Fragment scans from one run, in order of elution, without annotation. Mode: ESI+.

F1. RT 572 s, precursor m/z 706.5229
| m/z | rel. int. |
|---|---|
| 177.0912 | 100 |
| 178.0929 | 8 |
| 193.1212 | 21 |
| 194.1237 | 5 |
| 234.1475 | 3 |
| 249.1455 | 4 |
| 265.1776 | 33 |
| 266.1795 | 4 |
| 288.1167 | 4 |
| 337.2336 | 20 |
| 338.2340 | 8 |
| 344.1818 | 4 |
| 355.2553 | 3 |
| 425.3195 | 7 |
| 426.3312 | 3 |
| 436.2679 | 3 |
| 438.2937 | 6 |
| 448.3379 | 3 |
| 495.2628 | 6 |
| 497.3826 | 6 |
| 548.3960 | 6 |
| 550.4023 | 8 |
| 551.3282 | 3 |
| 551.4121 | 6 |
| 594.3920 | 6 |
| 607.3853 | 4 |
| 703.4258 | 3 |
| 706.5252 | 37 |

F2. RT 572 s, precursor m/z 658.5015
| m/z | rel. int. |
|---|---|
| 99.1237 | 4 |
| 193.1233 | 5 |
| 207.0741 | 8 |
| 209.0733 | 5 |
| 211.1222 | 4 |
| 228.1090 | 4 |
| 229.1802 | 4 |
| 237.0801 | 4 |
| 271.2409 | 4 |
| 285.2275 | 4 |
| 303.0940 | 3 |
| 304.1151 | 5 |
| 320.1080 | 5 |
| 416.2357 | 9 |
| 434.2532 | 5 |
| 435.2549 | 6 |
| 460.3044 | 4 |
| 461.3054 | 5 |
| 497.2736 | 5 |
| 500.4892 | 4 |
| 544.3618 | 15 |
| 545.3669 | 8 |
| 546.3732 | 30 |
| 547.3797 | 5 |
| 548.3848 | 4 |
| 588.4881 | 4 |
| 656.4859 | 32 |
| 658.4982 | 100 |

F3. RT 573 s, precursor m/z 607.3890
| m/z | rel. int. |
|---|---|
| 107.0862 | 5 |
| 147.1172 | 5 |
| 153.1327 | 4 |
| 189.1668 | 5 |
| 251.0443 | 12 |
| 267.2663 | 6 |
| 284.3299 | 4 |
| 296.3336 | 17 |
| 310.3054 | 4 |
| 310.3250 | 6 |
| 325.3385 | 4 |
| 327.0759 | 15 |
| 327.3508 | 4 |
| 340.3930 | 5 |
| 341.3192 | 4 |
| 352.3933 | 11 |
| 383.1386 | 31 |
| 384.1419 | 15 |
| 439.1999 | 85 |
| 440.2090 | 23 |
| 441.2191 | 7 |
| 467.4260 | 4 |
| 495.2660 | 100 |
| 496.2708 | 25 |
| 497.2839 | 4 |
| 551.3328 | 22 |
| 552.3296 | 7 |
| 607.3920 | 6 |

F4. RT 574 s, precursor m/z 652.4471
| m/z | rel. int. |
|---|---|
| 121.1106 | 5 |
| 138.0377 | 5 |
| 163.1532 | 6 |
| 181.1696 | 4 |
| 183.0625 | 5 |
| 184.9985 | 5 |
| 192.1390 | 4 |
| 237.1427 | 4 |
| 264.1264 | 18 |
| 265.1418 | 5 |
| 297.2821 | 10 |
| 366.2798 | 4 |
| 383.1416 | 20 |
| 389.3383 | 5 |
| 439.1972 | 27 |
| 440.2077 | 13 |
| 495.2649 | 100 |
| 496.1878 | 4 |
| 496.2706 | 28 |
| 497.2751 | 8 |
| 551.3265 | 46 |
| 552.3290 | 23 |
| 553.3566 | 5 |
| 607.3953 | 12 |
| 608.3689 | 5 |
| 608.4012 | 9 |
| 649.4514 | 5 |
| 649.7386 | 5 |

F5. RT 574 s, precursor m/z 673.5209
| m/z | rel. int. |
|---|---|
| 177.0904 | 100 |
| 178.0965 | 7 |
| 184.0737 | 6 |
| 193.1216 | 33 |
| 249.1486 | 3 |
| 265.1788 | 24 |
| 266.1790 | 4 |
| 337.2340 | 34 |
| 338.2434 | 5 |
| 425.3233 | 4 |
| 426.3265 | 2 |
| 497.3822 | 7 |
| 498.3775 | 3 |
| 629.3783 | 3 |

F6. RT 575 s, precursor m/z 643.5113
| m/z | rel. int. |
|---|---|
| 177.0910 | 100 |
| 178.0928 | 9 |
| 179.1045 | 3 |
| 193.1209 | 49 |
| 194.1275 | 5 |
| 209.1502 | 2 |
| 265.1805 | 3 |
| 337.2344 | 35 |
| 338.2376 | 8 |
| 353.2608 | 2 |
| 355.2452 | 3 |
| 409.2938 | 2 |
| 497.3788 | 10 |
| 498.3853 | 3 |

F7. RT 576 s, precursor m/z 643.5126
| m/z | rel. int. |
|---|---|
| 177.0910 | 100 |
| 178.0948 | 12 |
| 179.1081 | 4 |
| 191.1091 | 4 |
| 193.1220 | 47 |
| 194.1279 | 5 |
| 209.1532 | 4 |
| 249.1467 | 2 |
| 265.1779 | 4 |
| 337.2336 | 33 |
| 338.2349 | 5 |
| 353.2641 | 2 |
| 497.3791 | 12 |
| 498.3856 | 4 |

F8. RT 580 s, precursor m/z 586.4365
| m/z | rel. int. |
|---|---|
| 282.1625 | 4 |
| 286.1526 | 2 |
| 306.1274 | 9 |
| 324.2111 | 3 |
| 342.2225 | 4 |
| 362.1884 | 16 |
| 363.1853 | 2 |
| 418.2497 | 44 |
| 419.2499 | 16 |
| 474.3121 | 100 |
| 475.3176 | 34 |
| 476.3221 | 4 |
| 530.3759 | 31 |
| 531.3734 | 14 |
| 532.3798 | 3 |
| 558.0225 | 5 |
| 586.4432 | 9 |

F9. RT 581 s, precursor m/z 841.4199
| m/z | rel. int. |
|---|---|
| 102.1342 | 6 |
| 107.0549 | 59 |
| 149.0642 | 19 |
| 163.1147 | 57 |
| 164.1178 | 7 |
| 191.0697 | 7 |
| 197.1395 | 7 |
| 201.0973 | 11 |
| 205.1221 | 13 |
| 219.1848 | 9 |
| 237.2181 | 5 |
| 275.0953 | 10 |
| 305.1827 | 7 |
| 312.1107 | 5 |
| 415.1702 | 27 |
| 457.1792 | 6 |
| 471.2322 | 7 |
| 473.2234 | 6 |
| 563.2224 | 100 |
| 564.2289 | 40 |
| 619.2017 | 6 |
| 619.2925 | 39 |
| 620.2815 | 12 |
| 621.2989 | 8 |
| 675.3249 | 8 |
| 676.3490 | 5 |
| 677.3462 | 5 |
| 769.3688 | 5 |

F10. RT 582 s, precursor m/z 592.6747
| m/z | rel. int. |
|---|---|
| 284.3313 | 1 |
| 309.3246 | 1 |
| 310.3097 | 5 |
| 311.3137 | 2 |
| 327.3361 | 2 |
| 328.3339 | 1 |
| 340.3906 | 1 |
| 356.3773 | 1 |
| 590.6528 | 3 |
| 592.6736 | 100 |

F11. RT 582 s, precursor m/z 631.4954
| m/z | rel. int. |
|---|---|
| 119.9568 | 4 |
| 161.1387 | 5 |
| 206.1148 | 8 |
| 221.0946 | 5 |
| 223.0587 | 6 |
| 323.3258 | 5 |
| 324.2096 | 4 |
| 342.2252 | 5 |
| 362.1815 | 11 |
| 418.2499 | 26 |
| 419.2466 | 7 |
| 419.2680 | 8 |
| 474.2341 | 6 |
| 474.3134 | 100 |
| 475.3169 | 22 |
| 476.3226 | 10 |
| 530.3760 | 83 |
| 531.3867 | 19 |
| 532.3729 | 8 |
| 541.4996 | 5 |
| 548.4868 | 5 |
| 586.4329 | 30 |
| 587.4411 | 17 |
| 610.4311 | 5 |
| 629.3668 | 6 |
| 629.4998 | 5 |
| 629.5505 | 9 |
| 631.4963 | 5 |

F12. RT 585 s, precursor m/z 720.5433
| m/z | rel. int. |
|---|---|
| 234.1469 | 9 |
| 260.1305 | 10 |
| 278.1389 | 23 |
| 279.1418 | 7 |
| 324.1449 | 19 |
| 325.1472 | 15 |
| 372.2495 | 4 |
| 384.1825 | 4 |
| 390.2660 | 15 |
| 391.2626 | 5 |
| 392.2844 | 4 |
| 418.2562 | 5 |
| 436.2719 | 22 |
| 437.2697 | 9 |
| 452.2979 | 11 |
| 453.3000 | 9 |
| 454.2836 | 9 |
| 495.2749 | 4 |
| 496.2918 | 37 |
| 497.2945 | 9 |
| 548.4009 | 16 |
| 564.4212 | 6 |
| 566.4022 | 6 |
| 608.3612 | 5 |
| 608.4141 | 59 |
| 609.4220 | 27 |
| 610.4293 | 4 |
| 720.5433 | 100 |

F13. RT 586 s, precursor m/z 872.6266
| m/z | rel. int. |
|---|---|
| 109.1035 | 2 |
| 159.1141 | 1 |
| 244.1689 | 2 |
| 260.1549 | 2 |
| 275.2313 | 1 |
| 290.1771 | 2 |
| 291.1791 | 2 |
| 298.1553 | 2 |
| 322.2153 | 2 |
| 323.1132 | 6 |
| 334.1685 | 3 |
| 344.1385 | 2 |
| 362.1642 | 8 |
| 363.1607 | 4 |
| 380.1689 | 6 |
| 381.1760 | 2 |
| 436.2361 | 2 |
| 700.4965 | 2 |
| 701.4822 | 3 |
| 760.4880 | 3 |
| 761.5077 | 2 |
| 811.6105 | 1 |
| 812.5969 | 7 |
| 812.6924 | 2 |
| 813.6111 | 7 |
| 814.6015 | 2 |
| 870.6160 | 10 |
| 872.6241 | 100 |

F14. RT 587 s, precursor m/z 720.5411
| m/z | rel. int. |
|---|---|
| 234.1489 | 8 |
| 260.1262 | 8 |
| 278.1388 | 20 |
| 279.1520 | 3 |
| 280.1626 | 4 |
| 306.1318 | 4 |
| 322.1674 | 3 |
| 324.1444 | 15 |
| 325.1477 | 3 |
| 372.2599 | 7 |
| 384.1581 | 3 |
| 390.2711 | 9 |
| 391.2675 | 6 |
| 392.2806 | 6 |
| 436.2715 | 14 |
| 452.2885 | 7 |
| 454.2766 | 5 |
| 495.2602 | 8 |
| 496.2859 | 33 |
| 497.2802 | 9 |
| 498.2847 | 4 |
| 548.3925 | 17 |
| 551.3417 | 10 |
| 607.3941 | 5 |
| 608.4188 | 40 |
| 609.4185 | 16 |
| 610.4177 | 4 |
| 720.5443 | 100 |

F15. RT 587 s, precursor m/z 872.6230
| m/z | rel. int. |
|---|---|
| 216.0956 | 3 |
| 242.1529 | 3 |
| 273.1730 | 3 |
| 277.1059 | 3 |
| 323.1142 | 7 |
| 334.1672 | 4 |
| 342.1367 | 4 |
| 344.1604 | 3 |
| 360.1553 | 3 |
| 362.1613 | 11 |
| 363.1664 | 6 |
| 378.1570 | 3 |
| 380.1518 | 5 |
| 380.1829 | 6 |
| 381.1715 | 7 |
| 434.2279 | 3 |
| 434.2694 | 3 |
| 493.3914 | 3 |
| 700.4729 | 10 |
| 701.4698 | 5 |
| 756.5172 | 3 |
| 760.4927 | 5 |
| 761.5065 | 4 |
| 812.6092 | 9 |
| 813.6071 | 6 |
| 814.6057 | 4 |
| 870.6033 | 19 |
| 872.6299 | 100 |

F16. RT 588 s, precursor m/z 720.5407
| m/z | rel. int. |
|---|---|
| 234.1529 | 13 |
| 260.1291 | 9 |
| 261.1237 | 4 |
| 262.1446 | 5 |
| 278.1387 | 29 |
| 280.1510 | 9 |
| 288.1217 | 6 |
| 306.1382 | 15 |
| 324.1435 | 17 |
| 346.2677 | 6 |
| 372.2490 | 4 |
| 384.1635 | 8 |
| 390.2638 | 12 |
| 391.2498 | 5 |
| 436.2667 | 25 |
| 437.2592 | 6 |
| 438.2756 | 5 |
| 452.3092 | 10 |
| 454.2788 | 6 |
| 495.2469 | 5 |
| 496.2884 | 42 |
| 497.2873 | 15 |
| 548.3932 | 23 |
| 551.3231 | 6 |
| 608.4139 | 68 |
| 609.4179 | 34 |
| 610.4240 | 10 |
| 720.5405 | 100 |

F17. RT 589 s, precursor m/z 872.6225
| m/z | rel. int. |
|---|---|
| 193.0891 | 2 |
| 260.1621 | 3 |
| 272.1659 | 4 |
| 277.2103 | 3 |
| 280.1265 | 4 |
| 288.1580 | 4 |
| 316.1497 | 3 |
| 323.1040 | 4 |
| 325.1165 | 2 |
| 360.1437 | 5 |
| 362.1615 | 15 |
| 363.1671 | 4 |
| 379.1707 | 3 |
| 380.1266 | 2 |
| 380.1668 | 7 |
| 381.1730 | 3 |
| 450.3618 | 2 |
| 618.4015 | 2 |
| 700.4717 | 7 |
| 758.4771 | 3 |
| 760.4962 | 4 |
| 761.5126 | 3 |
| 810.5703 | 4 |
| 812.6021 | 15 |
| 813.5887 | 7 |
| 814.6186 | 5 |
| 870.6138 | 15 |
| 872.6272 | 100 |

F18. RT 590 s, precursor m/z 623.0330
| m/z | rel. int. |
|---|---|
| 204.9775 | 6 |
| 245.9354 | 5 |
| 287.9529 | 5 |
| 289.9427 | 6 |
| 300.3290 | 6 |
| 329.9552 | 6 |
| 331.9521 | 11 |
| 333.9492 | 4 |
| 351.9579 | 6 |
| 352.9493 | 5 |
| 353.9537 | 6 |
| 393.9719 | 22 |
| 395.9641 | 4 |
| 411.9818 | 6 |
| 413.9766 | 15 |
| 414.9591 | 4 |
| 415.9742 | 11 |
| 455.9856 | 19 |
| 457.9824 | 6 |
| 475.9950 | 24 |
| 477.9867 | 37 |
| 478.9970 | 5 |
| 540.0043 | 100 |
| 541.0085 | 8 |
| 558.0186 | 35 |
| 559.0109 | 5 |
| 620.7073 | 12 |
| 623.0320 | 84 |

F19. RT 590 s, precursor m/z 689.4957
| m/z | rel. int. |
|---|---|
| 97.1092 | 1 |
| 109.1075 | 2 |
| 109.8716 | 1 |
| 126.0401 | 2 |
| 148.1230 | 1 |
| 172.1729 | 2 |
| 241.0663 | 2 |
| 253.1043 | 1 |
| 275.1871 | 1 |
| 335.1085 | 2 |
| 353.1222 | 2 |
| 430.2500 | 1 |
| 447.2309 | 3 |
| 465.2465 | 14 |
| 466.2401 | 7 |
| 480.2617 | 1 |
| 498.2825 | 2 |
| 573.4414 | 1 |
| 577.3666 | 35 |
| 578.3257 | 2 |
| 578.3779 | 11 |
| 579.3773 | 7 |
| 630.3879 | 2 |
| 633.4512 | 1 |
| 672.5413 | 1 |
| 686.4346 | 5 |
| 687.4395 | 3 |
| 689.4953 | 100 |

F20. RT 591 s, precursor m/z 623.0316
| m/z | rel. int. |
|---|---|
| 125.9971 | 6 |
| 287.9463 | 7 |
| 289.9400 | 8 |
| 290.9299 | 6 |
| 292.9253 | 5 |
| 300.3272 | 4 |
| 311.9475 | 4 |
| 329.9575 | 6 |
| 331.9552 | 14 |
| 333.9474 | 6 |
| 351.9601 | 13 |
| 352.9487 | 5 |
| 353.9555 | 5 |
| 371.9652 | 5 |
| 373.9659 | 5 |
| 393.9679 | 22 |
| 413.9771 | 16 |
| 415.9701 | 16 |
| 455.9842 | 18 |
| 457.9836 | 8 |
| 475.9930 | 26 |
| 477.9878 | 43 |
| 478.9898 | 5 |
| 540.0063 | 100 |
| 541.0092 | 8 |
| 558.0171 | 32 |
| 620.7031 | 12 |
| 623.0341 | 79 |

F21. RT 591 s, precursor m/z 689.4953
| m/z | rel. int. |
|---|---|
| 150.1047 | 2 |
| 151.0762 | 3 |
| 197.0837 | 3 |
| 207.1116 | 3 |
| 241.0725 | 9 |
| 279.2378 | 2 |
| 305.1690 | 2 |
| 307.2751 | 4 |
| 335.1131 | 2 |
| 335.1425 | 2 |
| 353.1192 | 3 |
| 362.3087 | 2 |
| 449.2505 | 3 |
| 465.2400 | 17 |
| 466.2497 | 5 |
| 467.2487 | 4 |
| 468.2725 | 3 |
| 521.3287 | 3 |
| 522.3221 | 2 |
| 577.3720 | 41 |
| 578.3687 | 16 |
| 579.3825 | 13 |
| 580.4014 | 6 |
| 581.3948 | 2 |
| 633.4428 | 3 |
| 686.4321 | 5 |
| 687.4244 | 4 |
| 689.4957 | 100 |

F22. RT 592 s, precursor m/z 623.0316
| m/z | rel. int. |
|---|---|
| 185.9498 | 5 |
| 269.9445 | 5 |
| 274.9289 | 5 |
| 287.9463 | 4 |
| 288.9365 | 4 |
| 289.9399 | 12 |
| 292.9221 | 4 |
| 300.3281 | 8 |
| 331.9526 | 17 |
| 333.9453 | 4 |
| 349.9594 | 6 |
| 351.9577 | 6 |
| 353.9534 | 6 |
| 371.9649 | 5 |
| 393.9701 | 21 |
| 395.9718 | 6 |
| 413.9730 | 16 |
| 415.9712 | 21 |
| 455.9832 | 12 |
| 457.9888 | 7 |
| 475.9926 | 23 |
| 477.9875 | 40 |
| 478.9738 | 7 |
| 540.0042 | 83 |
| 541.0030 | 11 |
| 558.0160 | 38 |
| 620.7023 | 13 |
| 623.0294 | 100 |

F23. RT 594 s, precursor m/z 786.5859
| m/z | rel. int. |
|---|---|
| 125.0919 | 2 |
| 184.0788 | 2 |
| 189.9922 | 1 |
| 192.0672 | 2 |
| 281.1055 | 2 |
| 291.1619 | 2 |
| 297.1036 | 2 |
| 305.1922 | 2 |
| 349.2017 | 1 |
| 400.2483 | 1 |
| 439.1983 | 2 |
| 495.2687 | 2 |
| 511.3551 | 2 |
| 544.3098 | 2 |
| 551.3213 | 2 |
| 560.3174 | 3 |
| 562.3322 | 3 |
| 563.3344 | 2 |
| 568.4218 | 2 |
| 607.3880 | 2 |
| 672.4468 | 4 |
| 673.4395 | 2 |
| 674.4622 | 13 |
| 675.4603 | 6 |
| 676.4501 | 1 |
| 784.5018 | 3 |
| 784.5665 | 14 |
| 786.5878 | 100 |

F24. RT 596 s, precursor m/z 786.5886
| m/z | rel. int. |
|---|---|
| 109.1041 | 2 |
| 123.0925 | 2 |
| 137.1360 | 1 |
| 173.1179 | 2 |
| 184.0724 | 2 |
| 279.0881 | 4 |
| 281.1063 | 3 |
| 376.1760 | 2 |
| 421.2596 | 2 |
| 432.2144 | 2 |
| 436.2502 | 2 |
| 439.2062 | 3 |
| 495.2696 | 2 |
| 545.3215 | 2 |
| 551.3279 | 4 |
| 560.3149 | 2 |
| 562.3196 | 2 |
| 607.3832 | 2 |
| 672.4377 | 4 |
| 673.4338 | 3 |
| 674.4569 | 19 |
| 675.4669 | 6 |
| 677.4302 | 2 |
| 678.4552 | 2 |
| 730.4994 | 2 |
| 784.4744 | 2 |
| 784.5692 | 17 |
| 786.5869 | 100 |

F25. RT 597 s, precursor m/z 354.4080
| m/z | rel. int. |
|---|---|
| 107.0907 | 2 |
| 157.0178 | 2 |
| 284.2816 | 2 |
| 350.3353 | 2 |
| 352.3445 | 2 |
| 352.3985 | 7 |
| 354.4080 | 100 |

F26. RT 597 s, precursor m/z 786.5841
| m/z | rel. int. |
|---|---|
| 97.0973 | 3 |
| 115.0789 | 3 |
| 124.0895 | 4 |
| 125.0846 | 3 |
| 173.1688 | 4 |
| 207.0986 | 3 |
| 233.0863 | 3 |
| 279.0819 | 5 |
| 281.1025 | 5 |
| 297.0995 | 3 |
| 313.2773 | 3 |
| 324.1150 | 3 |
| 341.4026 | 2 |
| 348.1743 | 3 |
| 488.2619 | 3 |
| 499.3236 | 3 |
| 560.3157 | 4 |
| 561.3216 | 3 |
| 562.3185 | 3 |
| 607.3935 | 4 |
| 672.4381 | 5 |
| 673.3962 | 3 |
| 673.4589 | 3 |
| 674.4577 | 15 |
| 675.4578 | 3 |
| 678.4507 | 4 |
| 784.5734 | 22 |
| 786.5839 | 100 |

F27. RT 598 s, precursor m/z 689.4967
| m/z | rel. int. |
|---|---|
| 95.0524 | 2 |
| 184.0741 | 2 |
| 195.0666 | 5 |
| 199.0901 | 2 |
| 241.0716 | 5 |
| 345.2444 | 2 |
| 353.1208 | 3 |
| 354.1140 | 3 |
| 362.2504 | 2 |
| 403.2454 | 2 |
| 447.2262 | 5 |
| 465.2481 | 15 |
| 466.2422 | 4 |
| 467.2630 | 4 |
| 479.2280 | 3 |
| 534.3865 | 2 |
| 577.3787 | 38 |
| 578.3754 | 17 |
| 579.3138 | 2 |
| 579.3823 | 9 |
| 579.4427 | 2 |
| 580.3707 | 2 |
| 591.3592 | 2 |
| 647.4265 | 2 |
| 685.4299 | 3 |
| 686.4323 | 7 |
| 687.4382 | 11 |
| 689.4977 | 100 |

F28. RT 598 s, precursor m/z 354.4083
| m/z | rel. int. |
|---|---|
| 143.0785 | 2 |
| 144.0903 | 2 |
| 235.1162 | 1 |
| 271.0318 | 1 |
| 310.1517 | 1 |
| 311.3495 | 2 |
| 338.3835 | 2 |
| 352.3901 | 4 |
| 354.4079 | 100 |

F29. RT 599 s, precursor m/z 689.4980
| m/z | rel. int. |
|---|---|
| 97.1055 | 4 |
| 131.0873 | 4 |
| 151.0741 | 3 |
| 169.0519 | 6 |
| 184.0754 | 6 |
| 195.0676 | 4 |
| 239.0559 | 4 |
| 241.0737 | 6 |
| 262.2525 | 4 |
| 267.1653 | 3 |
| 353.1207 | 3 |
| 403.2414 | 4 |
| 433.2921 | 3 |
| 465.2427 | 16 |
| 466.2445 | 4 |
| 467.2636 | 7 |
| 559.3629 | 3 |
| 575.3557 | 4 |
| 577.3734 | 43 |
| 578.3773 | 12 |
| 579.3480 | 5 |
| 579.3787 | 11 |
| 630.3663 | 7 |
| 633.4375 | 3 |
| 647.4119 | 4 |
| 686.4382 | 26 |
| 687.4485 | 14 |
| 689.4981 | 100 |

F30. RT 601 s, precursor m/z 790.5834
| m/z | rel. int. |
|---|---|
| 95.0928 | 7 |
| 124.0959 | 5 |
| 184.0735 | 6 |
| 191.1480 | 5 |
| 208.1067 | 7 |
| 235.1025 | 6 |
| 279.0793 | 6 |
| 280.0858 | 7 |
| 311.0912 | 5 |
| 348.1732 | 5 |
| 391.3423 | 5 |
| 409.1765 | 5 |
| 445.2765 | 5 |
| 446.2737 | 6 |
| 465.2425 | 5 |
| 496.2669 | 7 |
| 532.4037 | 5 |
| 548.4139 | 17 |
| 675.4525 | 9 |
| 678.4169 | 6 |
| 678.4603 | 22 |
| 679.4271 | 7 |
| 680.4456 | 5 |
| 786.5745 | 10 |
| 787.5779 | 13 |
| 788.5429 | 6 |
| 788.5876 | 5 |
| 790.5784 | 100 |

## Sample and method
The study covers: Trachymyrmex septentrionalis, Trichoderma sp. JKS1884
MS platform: maXis
Treatment: PBS control
Material: ants
Time: day 4
Extract: dichloromethane:methanol 2:1
Study: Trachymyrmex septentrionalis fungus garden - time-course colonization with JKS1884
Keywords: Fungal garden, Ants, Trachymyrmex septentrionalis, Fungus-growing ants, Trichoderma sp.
